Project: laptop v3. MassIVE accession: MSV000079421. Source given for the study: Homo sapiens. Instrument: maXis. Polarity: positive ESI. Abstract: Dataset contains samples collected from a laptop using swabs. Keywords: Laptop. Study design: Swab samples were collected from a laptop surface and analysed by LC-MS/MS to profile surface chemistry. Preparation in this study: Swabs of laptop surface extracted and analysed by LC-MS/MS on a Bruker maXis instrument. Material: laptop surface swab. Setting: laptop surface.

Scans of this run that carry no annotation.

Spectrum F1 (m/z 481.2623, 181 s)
peak_mz | Relative intensity (%)
----- | -----
121.0782 | 5.3
122.0360 | 13.4
124.0407 | 5.3
137.0586 | 25.3
151.0408 | 5.5
162.0686 | 5.1
165.0694 | 7.5
166.0817 | 6.5
194.0707 | 8.7
223.0748 | 5.8
225.0917 | 6.0
237.0892 | 5.6
240.1231 | 5.3
251.0726 | 5.4
265.0871 | 15.6
267.1559 | 10.2
271.1002 | 8.2
273.1154 | 5.4
285.1060 | 5.5
297.1133 | 5.8
315.1305 | 5.1
481.2626 | 100.0

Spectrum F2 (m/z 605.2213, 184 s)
peak_mz | Relative intensity (%)
----- | -----
100.0538 | 2.8
181.0485 | 4.6
184.0725 | 3.1
189.0506 | 3.5
265.1400 | 2.8
267.1596 | 3.5
309.1372 | 3.8
321.1177 | 3.2
321.1703 | 3.2
323.1446 | 2.9
325.1588 | 2.8
349.1593 | 2.8
365.1378 | 3.2
379.1123 | 2.8
397.1245 | 4.6
398.1311 | 2.8
439.0613 | 2.8
441.7026 | 2.9
442.1624 | 3.0
590.1973 | 4.2
591.1859 | 4.7
605.2177 | 100.0

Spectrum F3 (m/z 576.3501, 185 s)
peak_mz | Relative intensity (%)
----- | -----
110.0690 | 32.7
116.0680 | 7.6
122.0707 | 7.0
159.0860 | 6.8
167.0700 | 100.0
168.0726 | 8.5
173.0602 | 28.4
178.1345 | 17.5
181.0499 | 30.5
183.1471 | 10.8
211.1471 | 13.6
212.1436 | 10.5
223.1548 | 24.6
233.0815 | 7.0
235.0499 | 8.3
235.0992 | 16.9
249.1107 | 10.6
251.1496 | 11.8
387.1425 | 12.0
417.1573 | 37.6
418.1508 | 7.7
462.2843 | 7.3

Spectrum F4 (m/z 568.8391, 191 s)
peak_mz | Relative intensity (%)
----- | -----
167.0746 | 13.2
181.0507 | 14.6
205.0485 | 17.8
207.1023 | 11.7
213.0848 | 12.4
226.1197 | 35.4
227.1198 | 11.7
230.1139 | 100.0
231.1174 | 29.8
267.1024 | 11.4
267.1593 | 60.2
283.1520 | 20.6
307.1521 | 54.2
308.1528 | 19.1
309.1607 | 19.8
323.1458 | 55.0
325.0993 | 12.3
325.2000 | 14.0
339.2015 | 16.3
341.1950 | 13.4
387.1400 | 19.7
566.3687 | 13.6

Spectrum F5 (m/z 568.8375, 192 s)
peak_mz | Relative intensity (%)
----- | -----
168.0813 | 12.7
181.0483 | 28.8
198.1210 | 25.9
213.0869 | 12.2
225.0782 | 15.3
226.1189 | 42.8
230.1133 | 100.0
231.1157 | 12.0
267.1571 | 72.3
268.1588 | 25.4
284.1175 | 18.9
307.1494 | 16.4
323.1460 | 51.4
324.1484 | 17.6
325.1577 | 15.4
325.1967 | 39.5
326.1942 | 13.8
339.2014 | 20.8
341.1943 | 11.3
387.1392 | 14.0
468.2439 | 20.5
567.2810 | 15.1

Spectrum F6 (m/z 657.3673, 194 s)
peak_mz | Relative intensity (%)
----- | -----
100.0539 | 3.8
133.0653 | 3.8
137.0578 | 5.0
151.0372 | 9.8
152.0436 | 4.7
181.0482 | 24.4
181.0751 | 7.3
183.1045 | 5.3
189.0701 | 4.3
207.0364 | 3.8
217.1683 | 4.0
230.1110 | 4.9
231.0742 | 5.9
257.7582 | 4.1
267.1541 | 4.8
299.0835 | 4.0
325.0972 | 4.0
369.2239 | 3.9
381.1887 | 4.6
609.3676 | 4.0
655.2598 | 4.0
657.3690 | 100.0

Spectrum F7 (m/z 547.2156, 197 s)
peak_mz | Relative intensity (%)
----- | -----
135.1534 | 3.4
137.0599 | 4.1
146.1019 | 3.6
181.0457 | 5.7
185.1129 | 3.7
201.0838 | 3.1
209.1158 | 3.5
210.0846 | 3.1
221.0712 | 3.5
223.1366 | 3.1
236.0762 | 3.1
249.0445 | 3.3
255.1598 | 3.0
267.1565 | 15.4
284.0892 | 3.8
301.1126 | 3.1
307.0867 | 3.6
307.1475 | 9.6
308.1783 | 3.7
311.2542 | 3.1
544.2780 | 3.2
547.2133 | 100.0

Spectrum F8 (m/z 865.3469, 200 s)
peak_mz | Relative intensity (%)
----- | -----
76.0567 | 2.1
151.0394 | 2.2
177.0911 | 2.1
181.0446 | 2.7
185.0394 | 5.4
201.0171 | 2.2
211.1104 | 2.3
283.1485 | 4.0
285.1313 | 57.1
286.1340 | 4.5
290.1316 | 2.1
323.0865 | 2.2
339.0950 | 3.7
440.1456 | 5.5
441.1531 | 4.8
442.1564 | 2.3
475.1156 | 2.1
533.2750 | 2.1
545.2028 | 2.7
603.2056 | 100.0
604.2103 | 39.0
605.2168 | 7.8

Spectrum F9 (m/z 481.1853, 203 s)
peak_mz | Relative intensity (%)
----- | -----
122.0364 | 15.0
137.0595 | 100.0
138.0623 | 9.2
165.0654 | 14.8
178.0772 | 11.6
181.0532 | 14.6
182.0722 | 9.3
182.1166 | 9.7
194.0724 | 12.2
221.0537 | 10.2
222.0669 | 29.4
237.0909 | 13.8
250.0652 | 13.0
252.0804 | 9.5
265.0905 | 22.2
265.1414 | 9.9
267.1609 | 9.2
277.0893 | 9.5
279.1250 | 10.0
297.1075 | 35.7
463.2261 | 11.5
479.2805 | 15.0

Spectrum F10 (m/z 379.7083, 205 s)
peak_mz | Relative intensity (%)
----- | -----
123.0400 | 22.8
125.0950 | 53.3
171.1016 | 100.0
172.1005 | 33.4
183.1093 | 26.1
185.1237 | 24.7
189.1157 | 24.2
193.0766 | 29.1
211.0952 | 65.0
217.1398 | 40.2
225.1053 | 30.7
229.1297 | 25.3
248.1389 | 36.4
249.1463 | 23.6
268.1701 | 23.1
323.1475 | 29.9
344.1846 | 23.1
363.1761 | 26.6
363.1893 | 23.4
365.1891 | 31.0
377.2046 | 29.9
378.2042 | 25.0

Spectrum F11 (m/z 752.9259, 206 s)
peak_mz | Relative intensity (%)
----- | -----
171.1093 | 27.6
181.0446 | 24.7
215.1396 | 75.3
227.1054 | 26.2
324.1759 | 25.9
335.1799 | 36.2
344.1795 | 100.0
351.2234 | 31.8
367.2015 | 26.2
379.1713 | 30.6
381.1929 | 32.9
409.2238 | 39.4
425.2551 | 38.8
437.2621 | 32.9
453.2550 | 56.5
471.2394 | 31.2
482.2816 | 30.3
562.1812 | 27.6
588.3010 | 26.5
636.3044 | 26.8
653.3675 | 58.3
744.4060 | 25.9

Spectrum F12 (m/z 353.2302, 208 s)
peak_mz | Relative intensity (%)
----- | -----
91.0626 | 8.1
92.0481 | 8.2
102.9386 | 8.1
107.0882 | 11.5
131.0063 | 9.1
137.0608 | 10.0
145.0703 | 9.1
163.0755 | 13.2
176.0817 | 8.4
181.0539 | 10.5
191.1070 | 9.1
209.1216 | 10.0
218.0750 | 8.1
235.0843 | 13.9
266.0733 | 8.8
297.2055 | 8.6
305.1632 | 9.8
307.1538 | 15.1
333.1654 | 11.0
335.2205 | 40.0
351.1798 | 67.3
353.2309 | 100.0

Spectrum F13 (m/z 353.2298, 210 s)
peak_mz | Relative intensity (%)
----- | -----
93.0716 | 14.0
96.0707 | 15.1
117.0740 | 22.7
131.0457 | 26.5
159.1128 | 15.7
162.0736 | 23.3
177.0539 | 14.5
185.1330 | 15.7
218.1568 | 15.1
223.1313 | 40.7
225.0983 | 15.7
237.1046 | 15.1
265.7717 | 14.8
291.0670 | 14.2
293.1196 | 16.6
293.1673 | 26.2
303.8581 | 16.9
333.1632 | 56.4
335.2168 | 42.2
351.1718 | 59.9
351.2145 | 100.0
353.2312 | 75.9

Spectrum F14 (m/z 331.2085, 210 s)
peak_mz | Relative intensity (%)
----- | -----
99.0441 | 16.9
114.0211 | 17.5
122.0344 | 15.4
129.0766 | 17.2
145.0639 | 27.5
152.0667 | 16.0
153.0566 | 26.6
159.0802 | 17.5
161.1535 | 18.7
168.0358 | 15.7
181.0525 | 15.1
181.0931 | 25.4
191.0410 | 18.1
201.0849 | 16.0
211.0745 | 24.2
217.1624 | 17.5
219.0918 | 17.2
237.0536 | 15.1
247.0809 | 16.9
294.1827 | 15.1
329.1860 | 19.9
331.2070 | 100.0

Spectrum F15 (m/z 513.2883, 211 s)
peak_mz | Relative intensity (%)
----- | -----
126.0545 | 27.1
151.0404 | 12.5
167.0701 | 12.3
171.1494 | 30.4
181.0488 | 61.7
182.0563 | 24.3
195.1139 | 13.0
199.1449 | 15.6
217.1332 | 22.1
227.1039 | 13.9
245.1135 | 100.0
246.1217 | 20.6
267.1229 | 12.5
267.1569 | 17.1
281.1357 | 10.5
342.1788 | 28.5
358.2129 | 18.4
375.2389 | 11.3
455.2630 | 35.6
472.2839 | 13.6
510.2647 | 12.5
511.2877 | 23.5

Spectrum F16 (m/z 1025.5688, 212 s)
peak_mz | Relative intensity (%)
----- | -----
148.0582 | 11.1
181.0492 | 13.2
217.1341 | 15.5
245.1218 | 27.8
342.1835 | 17.8
355.1620 | 16.3
358.2077 | 13.1
427.2667 | 12.6
455.2643 | 17.2
486.2631 | 12.1
497.1791 | 50.6
498.1789 | 12.1
499.1932 | 100.0
500.1959 | 39.5
501.2007 | 12.5
549.1581 | 63.2
550.1639 | 22.1
583.3251 | 46.1
584.3189 | 20.2
782.4630 | 13.5
827.4345 | 51.8
828.4283 | 39.6

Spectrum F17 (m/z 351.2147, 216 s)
peak_mz | Relative intensity (%)
----- | -----
90.0238 | 4.9
91.0530 | 5.3
104.0531 | 4.9
115.1320 | 5.6
133.1040 | 5.0
135.0077 | 4.9
149.0997 | 5.2
157.0702 | 4.9
159.1082 | 4.9
168.1182 | 5.1
180.0856 | 4.9
235.0861 | 6.1
251.1245 | 10.5
263.1591 | 7.9
276.2195 | 5.1
293.1726 | 7.5
333.2041 | 13.5
333.6816 | 4.9
334.2035 | 7.4
335.2062 | 4.9
349.1962 | 7.9
351.2134 | 100.0

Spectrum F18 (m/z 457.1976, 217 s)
peak_mz | Relative intensity (%)
----- | -----
123.0436 | 20.3
133.0644 | 21.4
148.0414 | 12.9
151.0376 | 30.7
152.0414 | 17.3
161.0535 | 21.7
163.0393 | 13.5
175.0368 | 24.1
176.0455 | 15.6
177.0532 | 16.1
189.0562 | 72.1
190.0594 | 19.4
228.1003 | 13.0
233.0791 | 22.0
243.1021 | 16.2
245.1174 | 100.0
246.1214 | 32.3
249.1420 | 33.2
262.1464 | 24.0
288.1236 | 15.9
454.2932 | 13.8
455.2826 | 18.4

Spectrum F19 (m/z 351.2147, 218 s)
peak_mz | Relative intensity (%)
----- | -----
103.0579 | 6.1
105.0672 | 6.8
117.0775 | 6.1
126.0895 | 6.0
153.1156 | 7.3
159.0526 | 6.2
191.1082 | 6.2
207.0562 | 7.0
211.0784 | 9.8
215.1014 | 6.8
222.0626 | 7.3
222.1189 | 6.2
233.0854 | 6.1
235.0938 | 13.9
246.9995 | 6.0
251.1330 | 7.1
290.0908 | 6.2
293.1373 | 10.4
309.0375 | 6.3
333.2036 | 14.4
349.1954 | 11.7
351.2143 | 100.0

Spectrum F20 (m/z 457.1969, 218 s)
peak_mz | Relative intensity (%)
----- | -----
123.0448 | 28.9
123.0657 | 24.0
151.0401 | 32.3
165.0723 | 24.0
175.0390 | 32.7
177.0553 | 24.0
189.0532 | 78.3
222.0615 | 25.9
225.0852 | 27.8
233.0788 | 55.5
233.1136 | 49.8
237.1221 | 45.2
245.1153 | 100.0
245.1481 | 30.0
246.1268 | 31.9
249.1453 | 37.6
262.1405 | 33.5
298.0835 | 25.5
309.0725 | 27.0
397.1723 | 37.3
454.2859 | 30.0
455.2827 | 27.0

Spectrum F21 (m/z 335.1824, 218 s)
peak_mz | Relative intensity (%)
----- | -----
98.9768 | 12.0
103.0515 | 11.8
106.1446 | 12.3
109.1026 | 12.7
117.0689 | 12.0
131.0540 | 12.3
137.0579 | 12.5
150.1359 | 15.1
153.0604 | 13.5
156.1222 | 15.6
164.0490 | 11.5
165.0667 | 15.4
167.0739 | 13.5
178.9959 | 15.1
185.0614 | 13.0
195.0994 | 13.2
218.1392 | 12.7
221.0854 | 13.5
235.1025 | 13.5
259.1262 | 11.8
273.1120 | 13.0
335.1825 | 100.0

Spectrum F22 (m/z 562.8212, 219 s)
peak_mz | Relative intensity (%)
----- | -----
120.0787 | 17.1
171.1488 | 52.3
195.1161 | 17.0
199.1062 | 47.1
199.1428 | 31.6
217.1341 | 29.1
227.1029 | 100.0
229.1202 | 16.4
245.1299 | 42.8
326.1731 | 16.6
342.1805 | 40.9
343.1848 | 17.6
344.1810 | 57.8
345.1837 | 14.1
358.2055 | 32.5
375.2369 | 15.8
391.2141 | 20.4
405.2139 | 20.2
427.2767 | 20.3
455.2629 | 68.7
472.2918 | 27.5
473.2965 | 14.9

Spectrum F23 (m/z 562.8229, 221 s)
peak_mz | Relative intensity (%)
----- | -----
120.0810 | 19.8
171.1487 | 62.8
181.0495 | 19.9
195.1133 | 21.2
199.1082 | 52.2
199.1434 | 36.7
227.1062 | 34.9
229.1185 | 32.9
279.1429 | 22.4
292.1633 | 23.1
337.1173 | 20.1
340.6956 | 28.2
342.1823 | 24.2
343.1915 | 25.3
344.1823 | 85.4
358.2106 | 22.4
405.2146 | 23.4
427.2722 | 28.9
455.2678 | 100.0
472.2876 | 33.3
554.3255 | 18.2
556.3300 | 18.3

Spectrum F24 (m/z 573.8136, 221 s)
peak_mz | Relative intensity (%)
----- | -----
125.0047 | 22.8
171.1499 | 69.6
184.0742 | 63.5
185.0769 | 27.3
199.1453 | 22.8
249.1425 | 24.2
279.1350 | 31.5
285.0771 | 25.9
289.1358 | 25.3
295.1444 | 30.1
305.1392 | 35.1
349.1694 | 25.9
349.1947 | 38.7
365.1340 | 33.2
376.6752 | 27.6
474.7429 | 100.0
475.2466 | 89.2
475.7529 | 25.1
509.2883 | 22.6
570.3304 | 27.3
571.2980 | 39.6
572.2892 | 25.3

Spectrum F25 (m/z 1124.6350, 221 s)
peak_mz | Relative intensity (%)
----- | -----
217.1294 | 17.6
227.1030 | 17.1
245.1270 | 17.7
247.1374 | 16.0
294.1858 | 15.4
342.1788 | 48.8
344.1822 | 18.0
358.2095 | 24.3
455.2640 | 51.6
472.2448 | 21.9
472.3008 | 16.9
486.2693 | 19.8
583.3214 | 40.1
584.3225 | 25.4
682.3804 | 16.0
683.4077 | 17.6
781.4551 | 34.5
782.4740 | 26.2
926.5023 | 100.0
927.5002 | 47.8
928.5005 | 16.0
1124.6267 | 43.3

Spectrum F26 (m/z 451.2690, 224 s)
peak_mz | Relative intensity (%)
----- | -----
121.0317 | 13.7
128.0553 | 13.0
130.8334 | 10.9
131.0847 | 21.9
151.0413 | 10.9
151.0779 | 13.2
161.0571 | 11.9
217.1654 | 11.9
277.1293 | 11.6
287.0948 | 16.5
298.3687 | 11.2
309.1601 | 12.5
331.6908 | 11.2
335.1564 | 13.5
335.1860 | 19.5
393.1866 | 12.5
433.2510 | 22.6
435.2691 | 29.1
436.2743 | 15.8
449.2179 | 17.5
449.2497 | 20.7
451.2627 | 100.0

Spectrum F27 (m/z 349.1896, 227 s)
peak_mz | Relative intensity (%)
----- | -----
95.0824 | 63.3
103.0544 | 100.0
114.9443 | 52.1
115.0532 | 54.1
117.0667 | 52.1
132.0951 | 56.1
144.0779 | 52.1
147.1250 | 54.1
173.0614 | 76.5
195.0282 | 51.0
195.0828 | 55.1
198.0714 | 64.3
204.8930 | 52.1
209.1062 | 59.2
225.1786 | 73.5
240.0858 | 67.4
255.1023 | 52.1
268.0616 | 58.2
291.1534 | 75.5
305.1837 | 52.1
332.2229 | 55.1
333.2094 | 68.4

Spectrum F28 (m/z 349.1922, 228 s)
peak_mz | Relative intensity (%)
----- | -----
117.0795 | 26.6
132.0984 | 26.2
139.8513 | 23.2
146.9739 | 23.6
153.0838 | 24.5
157.0550 | 23.6
174.0739 | 23.2
174.1046 | 23.6
177.0510 | 24.9
184.0967 | 30.5
205.1217 | 23.2
211.1504 | 39.1
219.0826 | 24.9
219.1267 | 34.3
227.1131 | 25.3
229.0591 | 24.0
255.1434 | 23.6
259.1162 | 36.9
333.2189 | 42.9
347.1335 | 24.5
347.1836 | 42.1
349.1958 | 100.0

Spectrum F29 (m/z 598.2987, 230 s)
peak_mz | Relative intensity (%)
----- | -----
124.9989 | 19.9
151.0420 | 11.4
159.0836 | 10.2
161.0629 | 10.3
167.0683 | 15.0
179.0694 | 10.6
181.0446 | 11.7
184.0725 | 100.0
185.0760 | 25.1
187.0731 | 10.8
187.1118 | 14.2
188.0842 | 13.7
191.0731 | 14.9
209.1070 | 11.2
235.1313 | 10.5
251.1652 | 10.8
339.1398 | 10.2
351.2191 | 11.7
479.2553 | 11.5
595.3445 | 20.2
596.3461 | 13.0
596.3669 | 17.1

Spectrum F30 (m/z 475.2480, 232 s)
peak_mz | Relative intensity (%)
----- | -----
107.0495 | 18.0
139.0772 | 17.3
163.0379 | 13.3
165.0894 | 12.2
183.1054 | 14.9
193.0773 | 14.1
209.1132 | 12.2
221.0384 | 15.3
231.0913 | 12.5
235.0993 | 12.7
249.1081 | 16.3
249.1467 | 15.1
258.0677 | 18.2
259.1005 | 12.5
263.1239 | 28.0
301.1687 | 13.1
303.1108 | 13.9
417.2268 | 13.9
457.2512 | 13.1
459.2210 | 22.7
473.2469 | 21.2
475.2527 | 100.0

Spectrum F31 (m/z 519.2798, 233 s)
peak_mz | Relative intensity (%)
----- | -----
109.0694 | 7.6
149.1022 | 7.9
170.1067 | 7.8
172.9897 | 7.8
181.0507 | 8.0
189.0919 | 12.7
190.1269 | 9.7
233.0672 | 11.6
249.1072 | 10.5
266.0829 | 12.1
272.0995 | 7.8
291.1602 | 7.8
305.2287 | 8.8
335.1893 | 13.1
336.1839 | 11.0
349.1315 | 8.3
349.1560 | 10.5
407.1646 | 9.4
430.2035 | 7.9
461.1998 | 7.8
517.3101 | 13.3
519.2762 | 100.0

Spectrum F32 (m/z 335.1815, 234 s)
peak_mz | Relative intensity (%)
----- | -----
105.0840 | 12.2
116.0533 | 11.2
119.0891 | 12.2
122.0410 | 12.2
134.1520 | 12.2
137.1091 | 14.3
141.0202 | 11.0
144.0923 | 13.4
161.0853 | 11.2
167.0680 | 18.3
167.0860 | 11.7
167.1142 | 11.2
168.0767 | 11.0
189.1247 | 11.2
193.1179 | 12.2
196.0856 | 12.4
202.0822 | 11.2
202.9963 | 11.7
237.1068 | 15.7
315.1991 | 11.2
326.9923 | 11.9
335.1828 | 100.0

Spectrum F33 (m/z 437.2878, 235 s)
peak_mz | Relative intensity (%)
----- | -----
161.0525 | 8.3
161.0967 | 8.7
162.1394 | 9.8
183.0490 | 10.1
187.1039 | 8.4
189.1001 | 9.5
191.1088 | 8.7
199.1439 | 10.2
206.0560 | 8.4
209.1157 | 13.4
249.1072 | 10.1
261.2559 | 9.0
279.7503 | 9.2
286.0679 | 9.2
377.1974 | 9.2
391.2107 | 9.6
391.2539 | 10.8
417.2533 | 11.6
419.2815 | 9.2
435.2361 | 36.0
435.2662 | 41.0
437.2839 | 100.0

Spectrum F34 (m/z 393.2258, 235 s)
peak_mz | Relative intensity (%)
----- | -----
97.0946 | 10.5
107.0890 | 17.6
117.0719 | 12.6
121.0238 | 14.3
142.0770 | 19.0
145.0654 | 10.3
147.0589 | 11.6
171.1166 | 9.9
173.0943 | 9.9
178.0632 | 11.0
205.1111 | 12.0
207.1020 | 12.6
269.0525 | 11.2
269.3297 | 10.3
279.1785 | 13.8
315.1849 | 14.7
373.2003 | 19.0
375.2128 | 15.9
376.2158 | 16.3
387.3777 | 11.4
391.2108 | 63.8
393.2277 | 100.0

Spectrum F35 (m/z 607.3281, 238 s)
peak_mz | Relative intensity (%)
----- | -----
73.8889 | 8.9
109.1024 | 10.2
143.1080 | 8.6
149.0983 | 9.3
157.1037 | 9.8
167.0718 | 11.0
169.0944 | 12.8
184.0728 | 10.6
221.0884 | 8.6
258.1664 | 9.7
267.1576 | 11.7
293.1716 | 13.0
294.1890 | 9.1
335.1791 | 10.4
355.1929 | 8.6
365.1915 | 10.5
405.2303 | 10.6
412.1464 | 9.1
449.2426 | 14.1
605.2953 | 10.2
605.3320 | 10.8
607.3311 | 100.0

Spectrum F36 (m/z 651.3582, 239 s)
peak_mz | Relative intensity (%)
----- | -----
117.0707 | 22.0
137.0556 | 23.7
151.0763 | 22.8
157.1040 | 18.0
159.0965 | 17.8
183.1001 | 23.5
187.1086 | 24.2
189.0974 | 22.3
194.1111 | 18.7
209.1358 | 17.8
219.1388 | 18.0
309.1615 | 19.7
327.2025 | 17.5
335.1816 | 41.5
337.1925 | 29.2
347.1858 | 17.5
351.1738 | 21.6
363.2167 | 20.4
365.1443 | 19.2
367.2208 | 18.7
649.3256 | 27.5
651.3588 | 100.0

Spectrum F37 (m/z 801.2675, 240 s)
peak_mz | Relative intensity (%)
----- | -----
117.0685 | 30.6
129.0675 | 31.2
137.0579 | 35.3
147.0816 | 33.2
159.1125 | 25.5
163.1122 | 24.9
169.0952 | 31.8
171.1141 | 30.3
175.0370 | 33.2
185.1058 | 28.5
189.1257 | 24.9
195.1163 | 24.6
197.1240 | 34.7
203.1048 | 25.2
236.1280 | 26.4
277.1575 | 27.0
289.1721 | 27.6
325.2009 | 34.7
351.2148 | 27.6
360.2216 | 27.6
399.1424 | 32.6
801.2703 | 100.0

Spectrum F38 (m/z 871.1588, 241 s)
peak_mz | Relative intensity (%)
----- | -----
117.0667 | 27.1
149.0989 | 31.4
167.1050 | 26.5
181.1048 | 27.4
203.1039 | 31.1
229.1237 | 33.7
235.1543 | 30.1
255.1610 | 30.7
264.1638 | 28.4
265.1402 | 31.1
344.1809 | 100.0
369.2174 | 33.0
415.1472 | 27.4
419.2577 | 29.4
427.2628 | 31.7
435.2406 | 26.8
467.2790 | 30.7
501.2915 | 28.4
537.2950 | 27.8
583.3232 | 33.7
584.3185 | 33.7
686.3588 | 31.4

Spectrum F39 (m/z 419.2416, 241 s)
peak_mz | Relative intensity (%)
----- | -----
64.0737 | 22.1
95.0521 | 24.1
110.0955 | 23.7
118.0412 | 22.1
121.0697 | 23.7
121.1026 | 22.1
123.0433 | 47.0
125.0556 | 30.1
131.0790 | 40.6
145.0630 | 57.4
153.0659 | 23.3
159.0500 | 24.9
167.0678 | 69.1
167.0863 | 34.9
173.2120 | 23.3
181.0475 | 36.5
186.0527 | 25.7
205.0867 | 22.9
335.1786 | 29.7
361.1581 | 26.9
401.2327 | 27.7
419.2421 | 100.0

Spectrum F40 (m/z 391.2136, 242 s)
peak_mz | Relative intensity (%)
----- | -----
107.0518 | 37.5
109.0630 | 54.6
121.0831 | 44.1
121.1024 | 52.7
136.0552 | 34.9
149.0607 | 34.9
156.0896 | 38.8
157.0871 | 83.6
171.1019 | 60.5
177.0871 | 96.1
185.1322 | 40.8
209.0513 | 39.5
213.1116 | 99.4
217.1434 | 86.2
231.1237 | 47.4
234.0624 | 48.7
245.1408 | 37.5
262.1107 | 55.9
263.1197 | 41.5
357.2232 | 36.2
373.2232 | 66.5
389.1870 | 100.0

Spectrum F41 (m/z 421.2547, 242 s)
peak_mz | Relative intensity (%)
----- | -----
125.0576 | 9.8
145.0699 | 11.2
147.1176 | 18.1
152.0586 | 10.6
153.0711 | 11.2
165.0929 | 11.8
167.0669 | 13.7
191.0729 | 16.4
207.1389 | 11.2
232.0752 | 12.3
233.1063 | 11.0
248.0597 | 11.0
251.1619 | 29.1
277.1485 | 10.8
282.1562 | 11.8
301.0599 | 11.9
335.1834 | 15.6
350.1295 | 10.4
412.3118 | 10.8
419.1869 | 12.9
419.2386 | 57.4
421.2518 | 100.0

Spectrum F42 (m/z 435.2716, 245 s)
peak_mz | Relative intensity (%)
----- | -----
123.0667 | 5.1
135.1741 | 4.5
161.0577 | 5.6
163.1334 | 4.7
165.0514 | 6.1
177.0592 | 5.8
187.0195 | 4.4
227.1254 | 5.8
251.1523 | 5.4
252.1659 | 5.5
335.1782 | 7.0
363.2034 | 5.3
377.2277 | 7.8
379.2337 | 4.6
380.2566 | 4.5
399.2431 | 5.0
415.2124 | 4.8
417.2541 | 13.0
418.2619 | 4.8
419.2798 | 8.4
433.2470 | 9.2
435.2702 | 100.0

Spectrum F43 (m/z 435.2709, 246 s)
peak_mz | Relative intensity (%)
----- | -----
111.1433 | 3.3
115.0510 | 3.3
120.9932 | 3.3
137.1021 | 3.3
151.0386 | 3.3
156.0948 | 3.3
167.0422 | 3.6
181.0498 | 10.8
251.1288 | 9.9
259.1538 | 4.2
335.1839 | 8.0
336.1819 | 4.0
373.1209 | 3.4
377.2176 | 6.6
378.2352 | 4.0
417.2592 | 10.4
419.2635 | 6.1
420.2773 | 3.8
433.1797 | 4.0
433.2196 | 9.2
433.2581 | 8.3
435.2708 | 100.0

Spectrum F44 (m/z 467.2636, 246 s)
peak_mz | Relative intensity (%)
----- | -----
93.0696 | 14.9
119.0934 | 14.4
148.1035 | 14.1
154.0742 | 14.1
159.1204 | 31.5
165.0667 | 15.5
184.1617 | 15.2
218.0745 | 15.2
233.1131 | 50.4
251.1251 | 100.0
252.1300 | 20.8
261.1097 | 29.1
265.0815 | 14.9
265.1405 | 17.3
293.1334 | 30.4
318.1393 | 19.5
392.2180 | 14.4
406.2312 | 14.4
419.2370 | 16.5
464.2661 | 17.1
465.2758 | 29.6
467.2698 | 24.8

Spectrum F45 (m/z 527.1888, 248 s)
peak_mz | Relative intensity (%)
----- | -----
123.0403 | 17.2
134.0231 | 16.1
147.0865 | 18.1
147.1149 | 17.0
163.0471 | 16.7
167.0731 | 17.8
196.0880 | 17.0
199.0655 | 16.1
207.0992 | 17.5
229.0865 | 22.7
246.1191 | 18.1
290.1349 | 22.7
295.0838 | 17.5
297.1624 | 17.8
318.1998 | 17.5
364.1361 | 32.8
365.1310 | 44.3
415.0060 | 16.1
453.2787 | 18.7
525.2435 | 17.8
525.3088 | 27.9
527.1873 | 100.0

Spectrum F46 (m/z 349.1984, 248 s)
peak_mz | Relative intensity (%)
----- | -----
117.0686 | 8.4
125.0569 | 9.2
126.0873 | 9.9
131.0472 | 9.2
131.0927 | 8.9
137.1091 | 8.0
139.0602 | 9.7
147.1155 | 11.9
156.0054 | 10.6
160.1001 | 8.0
163.1135 | 8.7
175.0146 | 11.2
175.1093 | 8.0
178.8869 | 8.7
191.1207 | 8.7
195.8391 | 8.9
231.0681 | 9.9
245.0472 | 8.4
331.1476 | 9.2
333.1988 | 8.9
347.1882 | 17.1
349.1970 | 100.0

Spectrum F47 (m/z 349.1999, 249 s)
peak_mz | Relative intensity (%)
----- | -----
95.0231 | 8.1
108.1266 | 10.0
115.0724 | 9.9
121.0917 | 8.3
134.0277 | 7.3
155.0854 | 7.5
163.0776 | 8.3
165.0861 | 7.2
167.0709 | 7.8
167.1066 | 8.9
176.1423 | 7.8
177.0951 | 7.8
197.1017 | 9.4
215.1482 | 7.5
218.0658 | 7.2
251.1270 | 11.0
252.1280 | 11.6
272.0681 | 8.1
289.1265 | 7.2
333.2025 | 13.5
347.2564 | 7.5
349.1977 | 100.0

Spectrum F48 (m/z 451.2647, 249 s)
peak_mz | Relative intensity (%)
----- | -----
107.0911 | 9.6
119.0935 | 10.9
142.8444 | 9.8
175.0515 | 12.5
211.0959 | 9.6
233.1149 | 11.8
251.1270 | 28.3
291.1545 | 20.0
293.1372 | 28.3
309.1661 | 19.0
318.1751 | 10.6
335.1806 | 51.9
337.1906 | 10.8
349.2021 | 13.5
363.2072 | 12.8
377.1963 | 15.7
391.2150 | 12.3
433.2499 | 33.0
434.2603 | 25.4
449.2559 | 32.7
449.2710 | 43.3
451.2643 | 100.0

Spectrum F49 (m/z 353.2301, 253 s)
peak_mz | Relative intensity (%)
----- | -----
47.9704 | 11.1
105.0349 | 12.0
108.0893 | 11.1
115.0585 | 11.6
142.0777 | 11.4
145.0630 | 12.3
148.0769 | 12.0
149.0535 | 12.0
151.1243 | 13.4
164.0745 | 10.9
206.0475 | 11.8
222.1486 | 11.6
223.2257 | 10.7
231.1376 | 13.2
237.1160 | 13.4
278.1927 | 13.2
331.1947 | 14.6
333.1771 | 11.1
334.1723 | 10.7
335.2137 | 13.6
351.2126 | 57.7
353.2296 | 100.0

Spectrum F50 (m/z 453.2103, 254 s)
peak_mz | Relative intensity (%)
----- | -----
105.0747 | 7.2
107.0879 | 7.1
123.0425 | 11.7
128.0260 | 7.5
133.1084 | 8.4
157.0993 | 11.2
165.0915 | 11.5
193.1299 | 7.1
204.0423 | 12.4
207.1307 | 13.4
209.0800 | 11.3
215.0391 | 10.2
227.9369 | 7.1
335.1884 | 12.8
392.2458 | 10.2
426.0889 | 7.9
433.2589 | 12.6
434.2575 | 14.1
435.2952 | 7.2
450.2628 | 7.7
451.2698 | 41.4
453.2106 | 100.0

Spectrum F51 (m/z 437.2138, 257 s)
peak_mz | Relative intensity (%)
----- | -----
70.9465 | 12.9
107.0827 | 10.0
116.0748 | 10.9
149.0583 | 17.4
153.0884 | 9.6
155.0704 | 10.9
167.0686 | 14.1
168.0562 | 10.4
180.0748 | 10.0
198.1021 | 10.0
203.9122 | 10.5
234.9072 | 10.4
251.1353 | 12.6
261.1593 | 11.6
291.1481 | 12.0
376.2653 | 10.9
377.1700 | 16.5
377.2266 | 13.5
391.2421 | 15.2
417.2523 | 14.4
435.2656 | 100.0
437.2140 | 32.5

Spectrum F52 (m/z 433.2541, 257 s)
peak_mz | Relative intensity (%)
----- | -----
127.0714 | 16.1
129.0719 | 16.1
132.0917 | 15.8
135.0261 | 16.7
135.9911 | 16.7
137.0624 | 17.3
147.0478 | 37.0
153.0555 | 20.0
175.1223 | 16.7
180.0391 | 18.2
181.0494 | 38.8
235.0947 | 23.0
239.0517 | 23.9
241.1530 | 20.9
245.1123 | 25.8
260.1737 | 16.7
293.1316 | 22.4
377.2257 | 34.5
417.2620 | 46.1
431.1963 | 36.4
431.2406 | 37.6
433.2538 | 100.0

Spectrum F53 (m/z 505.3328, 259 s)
peak_mz | Relative intensity (%)
----- | -----
107.0858 | 7.8
133.0960 | 6.8
147.0800 | 6.5
167.0756 | 8.7
167.1051 | 4.9
171.1013 | 5.5
173.0616 | 5.0
179.1156 | 4.9
185.9062 | 5.7
227.0564 | 5.1
231.1422 | 7.6
241.2025 | 5.8
251.1354 | 5.1
261.1097 | 6.8
265.1473 | 6.5
311.2785 | 5.4
351.1762 | 5.3
365.2148 | 5.9
391.2096 | 5.4
487.2607 | 6.4
503.2841 | 8.6
505.3281 | 100.0

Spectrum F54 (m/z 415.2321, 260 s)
peak_mz | Relative intensity (%)
----- | -----
48.9128 | 21.2
105.0678 | 32.9
125.0923 | 37.6
153.0883 | 23.9
161.0649 | 42.0
165.1201 | 22.0
167.0675 | 62.7
171.0984 | 80.0
172.1080 | 26.7
183.0816 | 22.4
207.1389 | 22.4
209.0464 | 21.2
209.1253 | 23.9
227.1318 | 100.0
239.1276 | 22.7
259.1259 | 31.0
333.1620 | 37.3
339.1774 | 21.2
354.2306 | 22.7
371.2228 | 27.4
383.2048 | 24.3
415.2328 | 28.2

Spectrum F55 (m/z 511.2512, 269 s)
peak_mz | Relative intensity (%)
----- | -----
104.1038 | 10.5
107.0869 | 14.0
109.1021 | 12.3
117.0715 | 19.2
120.0850 | 17.8
147.1227 | 10.7
155.0631 | 11.1
171.1151 | 10.9
185.1019 | 10.5
189.1216 | 11.7
201.0885 | 11.5
307.1458 | 14.2
307.2085 | 10.7
325.3440 | 10.9
466.2481 | 11.1
494.2686 | 10.7
496.7695 | 11.5
508.2748 | 12.6
508.3297 | 16.8
509.2634 | 11.5
509.3259 | 16.0
511.2524 | 100.0

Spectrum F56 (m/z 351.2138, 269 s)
peak_mz | Relative intensity (%)
----- | -----
107.0862 | 22.4
109.0669 | 24.8
119.0849 | 17.7
120.0546 | 16.0
123.0779 | 14.3
128.0598 | 16.7
130.0476 | 27.9
132.0873 | 21.1
133.1292 | 18.0
147.9754 | 15.3
150.0215 | 18.0
157.0653 | 19.0
158.0712 | 21.1
159.1179 | 16.7
169.1072 | 14.6
183.0033 | 15.6
203.1154 | 20.8
207.0764 | 15.0
225.1075 | 19.4
248.1636 | 17.3
257.1042 | 17.0
351.2128 | 100.0

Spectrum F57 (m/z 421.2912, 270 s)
peak_mz | Relative intensity (%)
----- | -----
91.0246 | 16.5
93.0716 | 16.2
139.0602 | 15.7
149.0780 | 13.9
153.1698 | 14.4
155.0582 | 13.7
187.0741 | 13.9
216.0942 | 15.2
217.0471 | 13.9
223.1990 | 13.7
243.0934 | 14.9
245.1532 | 15.4
249.1495 | 13.7
253.0394 | 13.7
273.0901 | 19.8
333.1373 | 14.9
337.0971 | 13.9
361.2392 | 17.0
403.2802 | 16.7
419.2382 | 40.8
419.2771 | 46.8
421.2942 | 100.0

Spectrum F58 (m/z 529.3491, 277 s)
peak_mz | Relative intensity (%)
----- | -----
95.0831 | 15.7
107.0499 | 20.6
109.0997 | 13.4
144.0851 | 14.4
145.0994 | 14.4
153.1205 | 13.7
163.1113 | 18.0
171.1221 | 14.7
177.1279 | 15.5
184.0726 | 14.2
185.1336 | 26.3
193.0883 | 13.7
247.1369 | 17.5
249.1470 | 23.7
283.1527 | 18.8
293.1364 | 14.4
300.1605 | 14.2
320.1143 | 13.9
327.1755 | 20.9
333.1661 | 17.5
511.3221 | 43.3
529.3453 | 100.0

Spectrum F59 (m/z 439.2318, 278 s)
peak_mz | Relative intensity (%)
----- | -----
131.0860 | 13.0
135.0806 | 12.3
153.0296 | 12.1
163.0345 | 11.3
176.1107 | 11.3
191.1153 | 12.1
194.0901 | 12.3
209.0526 | 12.5
211.0933 | 16.8
219.0801 | 13.0
235.1484 | 11.5
244.1082 | 13.4
251.1199 | 12.3
251.1861 | 11.3
258.9888 | 12.8
267.1169 | 20.4
275.1929 | 11.3
277.1227 | 13.2
303.1793 | 11.5
347.1120 | 14.5
436.2731 | 15.7
439.2290 | 100.0

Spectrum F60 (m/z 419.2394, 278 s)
peak_mz | Relative intensity (%)
----- | -----
109.0715 | 5.5
125.0401 | 5.0
137.0580 | 4.4
151.0706 | 4.4
160.1303 | 4.4
171.0989 | 5.3
179.1530 | 4.6
201.0237 | 4.7
211.8535 | 4.5
215.0822 | 4.8
227.1300 | 19.3
227.1585 | 6.5
233.1182 | 11.7
245.1373 | 9.7
322.1885 | 4.7
351.2139 | 4.5
361.2303 | 6.5
401.2165 | 5.1
401.2700 | 9.3
417.2279 | 12.4
417.2619 | 7.1
419.2393 | 100.0

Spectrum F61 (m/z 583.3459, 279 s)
peak_mz | Relative intensity (%)
----- | -----
49.0047 | 16.1
105.0672 | 19.7
203.1040 | 15.3
205.1259 | 18.1
209.1118 | 16.8
245.1380 | 16.3
263.1364 | 17.1
265.1104 | 16.6
267.1601 | 19.4
267.2000 | 16.3
271.1146 | 15.5
273.1549 | 15.8
313.6584 | 15.8
319.2015 | 15.5
333.2302 | 15.5
335.1889 | 21.5
511.2913 | 18.1
523.2321 | 21.2
580.3635 | 30.8
581.2931 | 19.9
581.3414 | 43.5
583.3406 | 100.0

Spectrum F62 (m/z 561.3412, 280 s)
peak_mz | Relative intensity (%)
----- | -----
107.0853 | 14.6
109.1006 | 13.7
125.0646 | 18.0
165.1324 | 15.2
213.1140 | 20.6
219.0958 | 15.9
227.1308 | 19.1
267.1254 | 15.4
281.1458 | 16.1
319.1902 | 14.8
335.1861 | 19.5
337.1954 | 15.0
369.1861 | 14.2
387.2056 | 18.3
421.2421 | 16.5
447.2739 | 39.1
489.2941 | 19.1
505.3008 | 14.4
545.3461 | 22.5
547.3444 | 17.6
559.3245 | 40.1
561.3409 | 100.0

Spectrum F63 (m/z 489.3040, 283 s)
peak_mz | Relative intensity (%)
----- | -----
142.0944 | 35.8
143.0850 | 34.0
145.0999 | 48.8
147.1156 | 35.2
153.9485 | 33.3
167.0681 | 48.8
181.0504 | 34.6
183.1075 | 38.9
205.1552 | 45.1
209.0670 | 35.2
227.0627 | 40.1
249.1072 | 59.3
249.1440 | 64.8
264.1212 | 36.4
277.1785 | 42.0
290.1825 | 34.0
341.1769 | 34.0
401.2205 | 43.2
419.2800 | 43.8
487.2609 | 49.4
487.3076 | 52.5
489.2975 | 100.0
